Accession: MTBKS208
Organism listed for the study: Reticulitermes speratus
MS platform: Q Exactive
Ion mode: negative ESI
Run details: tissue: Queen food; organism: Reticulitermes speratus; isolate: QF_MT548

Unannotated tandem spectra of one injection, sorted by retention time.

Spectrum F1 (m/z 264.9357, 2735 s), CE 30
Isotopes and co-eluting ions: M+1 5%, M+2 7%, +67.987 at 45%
s > 40 %:
112.9847

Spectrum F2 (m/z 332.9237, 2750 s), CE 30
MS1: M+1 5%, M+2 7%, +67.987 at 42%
s > 40 %:
112.9848
w ≤ 10 %:
180.9718

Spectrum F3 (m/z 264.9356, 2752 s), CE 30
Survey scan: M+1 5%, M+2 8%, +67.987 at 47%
s > 40 %:
112.9847

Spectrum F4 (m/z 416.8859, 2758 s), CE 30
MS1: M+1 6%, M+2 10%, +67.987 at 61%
s > 40 %:
112.9847
w ≤ 10 %:
61.9873, 120.1367, 129.9748, 180.9729, 349.9522

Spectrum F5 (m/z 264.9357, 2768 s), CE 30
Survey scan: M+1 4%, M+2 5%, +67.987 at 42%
s > 40 %:
112.9848

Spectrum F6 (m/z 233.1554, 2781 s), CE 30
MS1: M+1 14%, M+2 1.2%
s > 40 %:
233.1552
w ≤ 10 %:
54.0010, 100.9247, 116.9199, 117.9176, 132.1720, 148.9525

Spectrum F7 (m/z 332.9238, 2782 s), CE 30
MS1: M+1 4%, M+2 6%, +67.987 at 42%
s > 40 %:
112.9847
w ≤ 10 %:
113.9882

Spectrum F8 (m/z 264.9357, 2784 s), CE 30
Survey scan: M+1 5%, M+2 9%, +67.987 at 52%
s > 40 %:
112.9848

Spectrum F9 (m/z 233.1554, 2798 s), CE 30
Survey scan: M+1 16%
s > 40 %:
233.1552
w ≤ 10 %:
55.9141, 115.9198, 141.8442, 148.9517, 162.8722

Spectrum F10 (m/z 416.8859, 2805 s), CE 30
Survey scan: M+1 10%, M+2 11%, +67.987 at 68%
s > 40 %:
112.9848
w ≤ 10 %:
57.0221, 61.9871, 63.9492, 69.9016, 129.9757, 191.8261, 248.7225, 344.1859, 367.2998

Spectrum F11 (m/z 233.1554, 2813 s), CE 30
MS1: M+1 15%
s > 40 %:
233.1552
w ≤ 10 %:
91.8875, 100.9244, 101.9236, 116.9198, 117.9173, 121.0287, 148.9516

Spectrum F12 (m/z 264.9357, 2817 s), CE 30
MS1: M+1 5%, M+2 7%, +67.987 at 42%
s > 40 %:
112.9848
w ≤ 10 %:
113.9884

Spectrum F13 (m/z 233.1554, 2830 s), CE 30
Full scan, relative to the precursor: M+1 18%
s > 40 %:
233.1553
w ≤ 10 %:
51.0668, 94.1121, 100.9249, 101.9238, 114.1123, 148.9515, 160.8023

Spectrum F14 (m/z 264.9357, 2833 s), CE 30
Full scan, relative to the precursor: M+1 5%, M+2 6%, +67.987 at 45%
s > 40 %:
112.9847

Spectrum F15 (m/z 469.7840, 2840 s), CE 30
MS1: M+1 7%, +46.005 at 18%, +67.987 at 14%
s > 40 %:
58.0369, 283.8027, 342.3347, 414.3877, 428.9059, 454.3722

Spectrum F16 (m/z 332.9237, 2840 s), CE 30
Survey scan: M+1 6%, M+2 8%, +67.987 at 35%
s > 40 %:
112.9847
w ≤ 10 %:
113.9879, 173.7968

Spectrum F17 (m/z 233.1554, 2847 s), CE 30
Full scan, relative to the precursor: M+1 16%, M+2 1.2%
s > 40 %:
233.1551
w ≤ 10 %:
98.0785, 100.9245, 101.9235, 115.9197, 148.9514, 149.0240

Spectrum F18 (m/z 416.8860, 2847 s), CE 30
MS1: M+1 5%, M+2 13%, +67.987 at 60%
s > 40 %:
112.9847
w ≤ 10 %:
79.0045, 86.0115, 129.9740, 168.9899, 180.9732, 281.0564, 327.3345, 375.2586, 383.3764

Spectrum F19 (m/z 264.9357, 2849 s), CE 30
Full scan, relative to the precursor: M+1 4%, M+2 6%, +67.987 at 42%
s > 40 %:
112.9847
w ≤ 10 %:
61.9873, 113.9880

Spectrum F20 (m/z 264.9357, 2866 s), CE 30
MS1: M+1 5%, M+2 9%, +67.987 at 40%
s > 40 %:
112.9847

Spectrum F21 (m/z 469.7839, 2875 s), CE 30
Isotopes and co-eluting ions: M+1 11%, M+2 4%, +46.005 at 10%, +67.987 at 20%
s > 40 %:
283.8004
m 10–40 %:
55.9911, 82.0390, 110.0512, 120.0559, 120.0646, 175.1517, 282.7849, 405.7518, 437.2012

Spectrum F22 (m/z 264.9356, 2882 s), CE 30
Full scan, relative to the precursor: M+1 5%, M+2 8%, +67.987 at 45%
s > 40 %:
112.9847

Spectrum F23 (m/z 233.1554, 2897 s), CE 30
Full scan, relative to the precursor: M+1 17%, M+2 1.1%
s > 40 %:
233.1552
w ≤ 10 %:
56.9411, 62.0777, 67.9628, 99.9246, 100.9249, 116.9198, 121.0282, 167.1508

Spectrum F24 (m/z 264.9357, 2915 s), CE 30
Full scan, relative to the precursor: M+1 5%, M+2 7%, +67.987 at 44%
s > 40 %:
112.9847
w ≤ 10 %:
113.9882

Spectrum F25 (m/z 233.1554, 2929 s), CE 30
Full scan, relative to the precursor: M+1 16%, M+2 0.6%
s > 40 %:
233.1552
w ≤ 10 %:
90.0136, 96.1093, 102.0973, 115.9198, 116.9197, 121.0282, 142.1419, 213.9097, 219.8502

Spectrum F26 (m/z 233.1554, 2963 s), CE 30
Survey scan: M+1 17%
s > 40 %:
233.1552
w ≤ 10 %:
100.9872, 116.9198, 148.9516

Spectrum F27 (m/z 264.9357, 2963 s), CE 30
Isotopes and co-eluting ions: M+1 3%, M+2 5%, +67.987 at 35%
s > 40 %:
112.9847
w ≤ 10 %:
91.5728

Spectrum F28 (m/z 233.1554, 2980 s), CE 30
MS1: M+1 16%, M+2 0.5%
s > 40 %:
233.1552
w ≤ 10 %:
99.9247, 100.9244, 116.9196, 121.0281, 148.9519, 227.8093

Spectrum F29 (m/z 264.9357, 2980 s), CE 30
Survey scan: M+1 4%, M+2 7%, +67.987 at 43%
s > 40 %:
112.9848
w ≤ 10 %:
61.9873

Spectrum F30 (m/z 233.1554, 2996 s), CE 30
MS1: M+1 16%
s > 40 %:
233.1552
w ≤ 10 %:
100.9247, 115.9202, 136.9777, 152.9798, 208.7992, 220.7498

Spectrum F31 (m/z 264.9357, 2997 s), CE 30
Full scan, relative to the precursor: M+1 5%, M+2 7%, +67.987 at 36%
s > 40 %:
112.9848
w ≤ 10 %:
113.9876

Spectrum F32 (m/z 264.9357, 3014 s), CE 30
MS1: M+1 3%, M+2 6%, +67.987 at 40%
s > 40 %:
112.9848
w ≤ 10 %:
96.9590, 241.9503

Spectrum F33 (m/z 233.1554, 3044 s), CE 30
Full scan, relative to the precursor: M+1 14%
s > 40 %:
233.1551
w ≤ 10 %:
53.9233, 90.9627, 100.9247, 101.9233, 115.9195, 116.9204, 121.0283, 148.9510, 179.9234

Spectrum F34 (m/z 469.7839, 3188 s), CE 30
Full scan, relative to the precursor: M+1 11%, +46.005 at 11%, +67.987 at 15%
s > 40 %:
50.0642, 216.2162, 218.1116, 227.9288, 283.8024, 336.3976, 411.0895

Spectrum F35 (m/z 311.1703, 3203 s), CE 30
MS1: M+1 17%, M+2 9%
s > 40 %:
311.1700
m 10–40 %:
91.5729, 91.5779
w ≤ 10 %:
55.6329, 59.5267, 67.4870, 72.1970

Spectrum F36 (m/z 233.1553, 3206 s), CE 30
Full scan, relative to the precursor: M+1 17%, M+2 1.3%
s > 40 %:
233.1552
w ≤ 10 %:
57.0512, 79.0891, 99.9242, 100.9249, 101.9231, 115.9197, 116.9200, 148.9517, 166.8667

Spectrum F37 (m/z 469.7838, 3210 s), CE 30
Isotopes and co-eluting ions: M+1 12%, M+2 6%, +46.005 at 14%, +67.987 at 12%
s > 40 %:
103.9191, 111.0779, 123.1358, 279.7706, 283.8023, 393.0206

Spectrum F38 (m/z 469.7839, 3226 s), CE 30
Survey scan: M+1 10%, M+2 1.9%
s > 40 %:
67.0239, 98.9279, 103.9193, 140.0355, 279.7721, 283.8008, 319.8950, 351.0614, 407.1142, 415.7234

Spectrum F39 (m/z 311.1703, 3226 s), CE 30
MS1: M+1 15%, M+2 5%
s > 40 %:
311.1700
w ≤ 10 %:
67.9763, 86.0171, 209.0210, 283.3186

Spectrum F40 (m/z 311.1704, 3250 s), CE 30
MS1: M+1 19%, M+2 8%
s > 40 %:
311.1700
w ≤ 10 %:
90.1091, 183.0116, 206.1160, 270.2524

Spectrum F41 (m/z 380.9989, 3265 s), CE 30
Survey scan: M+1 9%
s > 40 %:
60.0382, 128.9587, 129.9744, 148.1790, 222.0728, 242.1366, 296.9276

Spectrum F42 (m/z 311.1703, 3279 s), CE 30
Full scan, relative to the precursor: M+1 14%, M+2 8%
s > 40 %:
311.1699
w ≤ 10 %:
60.0030, 147.1386, 183.0127, 195.9889, 254.2180, 265.0565

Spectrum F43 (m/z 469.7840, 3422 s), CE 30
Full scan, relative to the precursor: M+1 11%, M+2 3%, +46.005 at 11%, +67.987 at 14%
s > 40 %:
78.9047, 103.9193, 177.1741, 193.8612, 213.0668, 234.1699, 279.7708, 283.8024, 319.2643, 465.0473

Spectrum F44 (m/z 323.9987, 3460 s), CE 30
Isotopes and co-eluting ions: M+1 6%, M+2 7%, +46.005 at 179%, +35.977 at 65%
s > 40 %:
52.0757, 54.9568, 193.7737, 202.0843, 221.0944

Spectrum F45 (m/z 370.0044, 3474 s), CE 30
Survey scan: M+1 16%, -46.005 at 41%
s > 40 %:
181.8973, 183.9135, 342.0089
m 10–40 %:
150.9155, 166.9098, 250.2646, 270.9823, 316.3834

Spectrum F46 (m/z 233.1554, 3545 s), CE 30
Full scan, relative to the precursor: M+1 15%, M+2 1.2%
s > 40 %:
233.1552
w ≤ 10 %:
50.9423, 100.9248, 101.9235, 115.9193, 116.9199, 132.8549

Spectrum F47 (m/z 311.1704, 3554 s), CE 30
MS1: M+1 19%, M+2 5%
s > 40 %:
311.1699
w ≤ 10 %:
54.8954, 83.0689, 183.0120
